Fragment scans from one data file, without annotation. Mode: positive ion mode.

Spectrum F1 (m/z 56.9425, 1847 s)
56.943   999; 42.033   37

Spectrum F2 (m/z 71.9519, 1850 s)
71.952   999; 57.058   453; 56.050   253; 55.986   15; 55.957   556; 55.935   239; 55.055   270; 44.049   160; 42.036   102; 40.205   26

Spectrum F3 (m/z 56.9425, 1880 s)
57.053   30; 56.965   100; 56.942   273; 56.077   9; 56.050   139; 55.935   999

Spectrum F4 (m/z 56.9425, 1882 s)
56.964   73; 56.943   338; 56.050   170; 55.935   999

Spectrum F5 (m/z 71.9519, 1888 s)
71.952   999; 70.064   93; 57.582   30; 57.058   201; 55.934   134; 55.053   11; 55.018   50; 44.049   106; 42.034   185

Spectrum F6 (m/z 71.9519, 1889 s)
71.952   999; 61.537   14; 57.058   169; 56.050   107; 55.957   151; 55.934   113; 55.138   16; 55.054   146; 51.022   6; 44.050   84; 42.035   148

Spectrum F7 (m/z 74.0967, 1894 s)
74.095   367; 55.932   137; 49.989   82; 46.272   52; 46.066   999; 45.057   38; 44.050   148; 42.034   356; 41.958   51

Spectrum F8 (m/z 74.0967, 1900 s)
74.096   178; 57.933   83; 56.935   312; 55.934   21; 50.540   29; 49.988   55; 46.066   999; 46.028   124; 44.050   939; 43.017   129; 42.034   336

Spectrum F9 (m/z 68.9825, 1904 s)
55.934   560; 52.940   164; 51.096   245; 43.197   109; 42.035   983; 41.038   999

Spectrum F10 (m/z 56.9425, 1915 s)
56.942   999; 54.033   35; 42.034   30

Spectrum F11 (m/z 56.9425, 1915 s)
56.942   999; 42.033   48

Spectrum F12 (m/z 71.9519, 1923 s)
71.952   999; 57.057   245; 56.079   7; 56.049   194; 55.957   75; 55.936   133; 55.054   149; 44.050   127; 42.195   12; 42.035   43; 41.039   60

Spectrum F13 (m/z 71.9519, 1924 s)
71.952   999; 57.057   172; 56.191   19; 56.049   98; 55.957   28; 55.934   212; 55.055   186; 53.038   34; 44.051   24; 43.952   85; 42.034   95

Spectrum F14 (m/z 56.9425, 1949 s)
56.942   999; 42.035   61

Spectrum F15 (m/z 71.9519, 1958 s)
71.952   999; 57.058   259; 56.048   9; 55.955   37; 55.935   195; 55.053   84; 53.938   53; 44.050   46; 42.035   76; 41.040   23; 40.061   8

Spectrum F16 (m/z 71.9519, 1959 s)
71.952   999; 57.200   12; 57.058   76; 56.964   65; 56.050   91; 55.999   7; 55.956   23; 55.934   176; 55.054   124; 44.049   135; 42.034   193

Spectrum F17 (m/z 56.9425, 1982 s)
56.965   88; 56.942   343; 56.050   152; 55.935   999

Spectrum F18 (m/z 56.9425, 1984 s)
56.942   999; 41.038   31

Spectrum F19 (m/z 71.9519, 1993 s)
71.952   999; 70.064   81; 57.257   16; 57.058   278; 56.049   65; 55.958   76; 55.391   14; 55.055   48; 55.041   42; 44.049   72; 43.953   54; 43.018   89; 42.035   39; 40.073   21

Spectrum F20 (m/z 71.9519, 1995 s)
71.952   999; 69.082   6; 69.052   94; 57.550   13; 57.402   18; 57.057   267; 55.958   205; 55.934   37; 55.055   50; 44.197   18; 44.049   17; 42.034   99; 40.136   11

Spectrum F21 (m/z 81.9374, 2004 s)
79.942   215; 67.040   999; 54.947   490; 53.039   427

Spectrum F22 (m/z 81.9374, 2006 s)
55.934   482; 55.054   999; 54.042   610; 53.038   541

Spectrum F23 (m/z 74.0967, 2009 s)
74.096   513; 56.935   271; 46.128   32; 46.066   999; 46.036   130; 45.057   136; 44.050   461

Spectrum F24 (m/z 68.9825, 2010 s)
42.069   66; 42.042   999; 41.062   55; 41.038   843

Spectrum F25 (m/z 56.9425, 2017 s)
56.942   999; 54.937   64; 42.035   137

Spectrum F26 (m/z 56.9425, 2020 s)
56.942   999; 54.937   61; 42.034   28

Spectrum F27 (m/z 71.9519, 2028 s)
71.951   999; 57.057   51; 55.957   85; 55.934   41; 55.053   13; 44.050   101; 42.033   152

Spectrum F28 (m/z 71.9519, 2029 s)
71.952   999; 57.057   266; 56.050   53; 55.957   111; 55.934   135; 55.055   205; 44.049   116; 43.953   90; 41.988   20

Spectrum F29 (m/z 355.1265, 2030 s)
355.124   131; 324.102   105; 323.101   999; 311.112   162; 306.105   125; 280.788   98; 279.112   502; 239.140   81; 233.050   113; 227.930   115; 222.129   69; 195.044   121; 190.071   167; 58.037   74

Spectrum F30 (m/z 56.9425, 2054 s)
56.965   70; 56.942   254; 56.049   157; 55.935   999

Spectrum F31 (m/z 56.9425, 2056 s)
57.076   6; 56.965   148; 56.942   226; 56.934   43; 56.050   116; 55.935   999

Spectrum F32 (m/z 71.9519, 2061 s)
71.952   999; 57.058   46; 56.050   147; 55.957   223; 55.935   135; 55.368   15; 55.055   153; 53.942   30; 46.411   12; 44.050   154; 43.042   55; 42.056   9; 42.034   210; 40.035   7

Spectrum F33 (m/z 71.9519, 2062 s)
71.951   999; 57.058   826; 56.936   36; 56.050   159; 55.934   602; 55.054   449; 44.049   61; 44.013   214; 43.953   188; 43.067   29; 43.054   192; 42.034   190; 40.129   41

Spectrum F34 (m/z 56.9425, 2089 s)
56.942   999; 41.027   49

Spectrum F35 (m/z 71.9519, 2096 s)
71.952   999; 57.550   30; 57.057   233; 56.408   11; 56.050   27; 55.958   413; 55.935   22; 55.086   10; 55.054   414; 54.773   38; 44.050   198; 42.033   48; 40.252   18; 40.087   22

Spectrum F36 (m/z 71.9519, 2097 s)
71.952   999; 57.058   82; 56.933   31; 56.081   7; 56.049   55; 55.957   120; 55.935   109; 55.054   32; 44.049   60; 42.034   116

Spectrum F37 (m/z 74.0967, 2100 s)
74.096   483; 57.934   150; 56.935   577; 55.935   310; 49.988   382; 47.001   450; 46.987   278; 46.151   72; 46.066   999; 45.057   325; 44.049   470; 43.004   59; 42.035   322; 41.959   430

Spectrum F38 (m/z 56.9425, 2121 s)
56.942   999; 42.033   30

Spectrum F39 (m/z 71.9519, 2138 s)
71.952   999; 57.057   276; 56.049   41; 55.957   21; 55.936   64; 44.093   23; 44.050   132; 43.055   18; 42.038   121; 40.054   9

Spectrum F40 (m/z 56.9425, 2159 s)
57.053   8; 56.965   106; 56.943   171; 56.088   6; 56.050   85; 55.935   999

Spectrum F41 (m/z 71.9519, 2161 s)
71.952   999; 57.057   89; 56.049   82; 55.956   14; 55.934   104; 55.079   6; 55.054   207; 44.050   71; 43.037   19; 42.035   119; 40.069   10

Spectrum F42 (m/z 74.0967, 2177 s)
74.097   155; 58.064   93; 56.935   179; 46.106   38; 46.066   999; 46.029   46; 42.035   84; 41.958   83

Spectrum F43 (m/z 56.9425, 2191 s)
56.942   999; 42.034   34

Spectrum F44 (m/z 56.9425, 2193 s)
57.054   6; 56.964   67; 56.942   270; 56.050   176; 55.935   999

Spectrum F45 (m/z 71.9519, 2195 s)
71.952   999; 57.682   13; 57.057   279; 56.050   57; 55.957   62; 55.934   71; 55.785   18; 55.054   372; 42.035   101; 40.156   18

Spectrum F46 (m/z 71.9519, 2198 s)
71.952   999; 57.263   10; 57.058   254; 56.048   72; 55.957   203; 55.935   132; 55.054   106; 53.038   39; 43.950   28; 42.034   134; 40.046   14

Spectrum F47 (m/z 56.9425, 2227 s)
56.964   63; 56.942   286; 56.049   132; 55.935   999

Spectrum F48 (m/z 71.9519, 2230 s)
71.953   999; 57.057   372; 55.935   191; 55.054   66; 44.538   19; 44.144   11; 44.050   270; 42.035   33; 40.112   22; 40.085   19; 40.024   13

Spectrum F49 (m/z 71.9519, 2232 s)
71.952   999; 57.056   82; 56.960   7; 55.957   132; 55.934   145; 55.055   195; 44.050   101; 42.223   40; 42.034   156; 40.021   17

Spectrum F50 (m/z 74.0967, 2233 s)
74.096   345; 57.935   151; 57.144   28; 56.935   359; 55.933   50; 49.987   42; 46.065   999; 44.049   118; 42.034   76

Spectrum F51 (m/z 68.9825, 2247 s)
55.933   775; 42.034   950; 41.062   50; 41.039   999

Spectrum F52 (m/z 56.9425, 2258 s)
57.054   19; 56.965   59; 56.942   306; 56.078   6; 56.050   167; 55.934   999

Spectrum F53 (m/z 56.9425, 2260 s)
56.966   29; 56.942   110; 56.050   130; 55.935   999

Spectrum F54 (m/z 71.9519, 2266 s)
71.952   999; 57.058   135; 56.049   74; 55.957   52; 55.934   57; 55.056   94; 44.992   7; 44.050   84; 44.013   59; 42.034   160

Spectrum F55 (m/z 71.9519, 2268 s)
71.952   999; 57.058   33; 56.207   20; 56.079   6; 56.051   86; 55.956   149; 55.935   265; 55.053   65; 53.038   29; 46.487   42; 44.050   118; 42.035   188

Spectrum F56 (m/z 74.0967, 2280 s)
74.093   58; 56.936   221; 46.449   25; 46.088   31; 46.066   999; 45.057   74; 44.049   162; 42.033   62

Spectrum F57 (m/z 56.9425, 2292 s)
57.054   49; 56.965   34; 56.942   209; 56.075   9; 56.050   212; 55.935   999

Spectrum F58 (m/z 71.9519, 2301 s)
71.952   999; 57.058   224; 56.050   61; 55.957   200; 55.934   207; 55.107   30; 55.079   17; 45.616   11; 44.992   8; 42.034   60; 40.049   25

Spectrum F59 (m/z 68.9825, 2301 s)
51.097   457; 42.060   32; 42.035   999; 41.039   857

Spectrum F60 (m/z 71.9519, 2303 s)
71.952   999; 70.064   20; 57.088   6; 57.057   195; 56.051   13; 55.957   71; 55.935   100; 55.054   68; 44.050   156; 43.040   108; 42.034   155

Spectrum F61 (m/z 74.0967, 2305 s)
74.095   63; 57.935   70; 56.935   91; 46.066   999; 44.050   144; 42.034   182

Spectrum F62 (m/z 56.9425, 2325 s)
56.942   999; 42.034   48; 41.039   48

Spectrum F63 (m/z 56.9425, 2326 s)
56.942   999; 41.039   26; 41.026   43

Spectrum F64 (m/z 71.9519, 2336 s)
71.952   999; 57.057   180; 56.963   8; 56.050   139; 55.957   262; 55.934   99; 55.053   7; 44.050   79; 42.034   26

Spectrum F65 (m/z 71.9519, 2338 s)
71.952   999; 57.057   617; 56.049   236; 55.957   169; 55.934   55; 55.054   138; 42.034   387; 40.352   16

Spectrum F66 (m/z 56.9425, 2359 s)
56.942   999; 42.009   19

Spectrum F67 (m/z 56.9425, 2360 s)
57.054   34; 56.965   75; 56.942   349; 56.049   181; 55.935   999

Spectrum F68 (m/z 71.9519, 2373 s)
71.952   999; 59.037   6; 57.057   143; 56.641   14; 56.136   23; 56.049   103; 55.957   95; 55.935   208; 55.053   24; 44.977   11; 44.049   13; 42.033   62

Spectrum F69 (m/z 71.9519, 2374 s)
71.952   999; 57.057   167; 56.048   28; 55.956   58; 55.934   286; 55.054   119; 53.939   92; 44.050   164; 42.139   29; 42.034   282; 40.266   22; 40.092   30; 40.050   19; 40.010   14

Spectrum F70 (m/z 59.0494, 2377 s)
44.026   301; 43.103   44; 43.041   288; 43.018   999; 42.035   78; 42.010   155

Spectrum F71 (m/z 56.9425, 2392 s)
57.047   10; 56.965   93; 56.942   288; 56.050   135; 56.009   7; 55.935   999

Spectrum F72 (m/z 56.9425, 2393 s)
57.053   34; 56.964   147; 56.942   284; 56.050   74; 55.935   999

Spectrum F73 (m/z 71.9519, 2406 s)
71.952   999; 57.058   519; 56.964   75; 56.049   150; 55.957   304; 55.935   396; 55.056   151; 44.013   78; 43.054   76

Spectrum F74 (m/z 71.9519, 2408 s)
71.952   999; 57.057   93; 56.049   36; 55.957   64; 55.934   109; 55.054   94; 53.061   9; 53.040   76; 44.050   162; 42.035   105

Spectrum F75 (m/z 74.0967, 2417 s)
74.097   451; 57.953   224; 56.935   999; 55.934   190; 49.987   249; 46.064   292; 44.050   371; 41.960   117

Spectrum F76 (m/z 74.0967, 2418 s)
74.096   108; 56.934   73; 46.065   999; 45.057   25; 44.050   257; 42.033   136

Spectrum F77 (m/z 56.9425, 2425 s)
57.053   29; 57.042   6; 56.965   109; 56.942   276; 56.050   185; 55.935   999

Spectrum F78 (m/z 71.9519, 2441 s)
71.952   999; 57.057   126; 56.050   23; 55.956   122; 55.934   122; 55.054   86; 44.050   39; 44.012   47; 42.035   113

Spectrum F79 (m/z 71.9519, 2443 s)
71.952   999; 57.057   104; 55.957   124; 55.934   58; 55.054   313; 44.050   138; 40.231   16; 40.044   7

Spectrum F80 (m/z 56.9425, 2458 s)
56.942   999; 41.039   93

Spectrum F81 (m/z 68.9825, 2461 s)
55.934   156; 41.038   390; 40.969   999

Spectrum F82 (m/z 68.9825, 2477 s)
65.964   759; 42.033   613; 41.151   331; 41.039   999

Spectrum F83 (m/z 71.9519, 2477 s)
71.952   999; 57.528   33; 57.059   76; 56.050   61; 55.958   334; 55.935   261; 55.319   36; 55.107   23; 55.054   107; 45.052   71; 44.050   32; 43.952   165; 42.034   460

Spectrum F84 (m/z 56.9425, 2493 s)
56.942   999; 41.039   82; 41.027   42

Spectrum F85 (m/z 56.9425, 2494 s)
56.943   999; 42.035   65

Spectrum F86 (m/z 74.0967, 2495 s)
74.096   211; 56.934   153; 55.935   31; 49.989   28; 46.066   999; 44.050   229; 42.034   65

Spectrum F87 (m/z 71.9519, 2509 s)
71.952   999; 57.132   29; 57.057   125; 56.059   11; 55.956   156; 55.934   115; 55.053   22; 53.039   59; 42.034   97

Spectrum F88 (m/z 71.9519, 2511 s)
71.952   999; 70.063   13; 57.057   22; 56.963   43; 56.051   22; 55.991   8; 55.957   190; 55.934   78; 44.049   97; 42.035   98

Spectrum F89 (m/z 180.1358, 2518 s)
162.071   773; 150.961   999; 147.925   314; 133.906   449; 124.038   763; 122.101   904; 120.952   650; 120.081   972; 95.088   784; 94.972   277; 91.055   298; 83.936   448; 81.071   322; 43.055   819

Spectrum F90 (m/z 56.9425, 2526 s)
56.942   999; 40.028   19

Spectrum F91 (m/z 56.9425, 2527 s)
57.053   14; 56.965   35; 56.942   223; 56.050   135; 55.935   999

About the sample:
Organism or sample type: Homo sapiens
Instrument: 6545 Q-TOF LC/MS
Dose: 05 uL injection
Title: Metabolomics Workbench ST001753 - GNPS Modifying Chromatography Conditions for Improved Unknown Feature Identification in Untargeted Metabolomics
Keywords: GNPS
Accession: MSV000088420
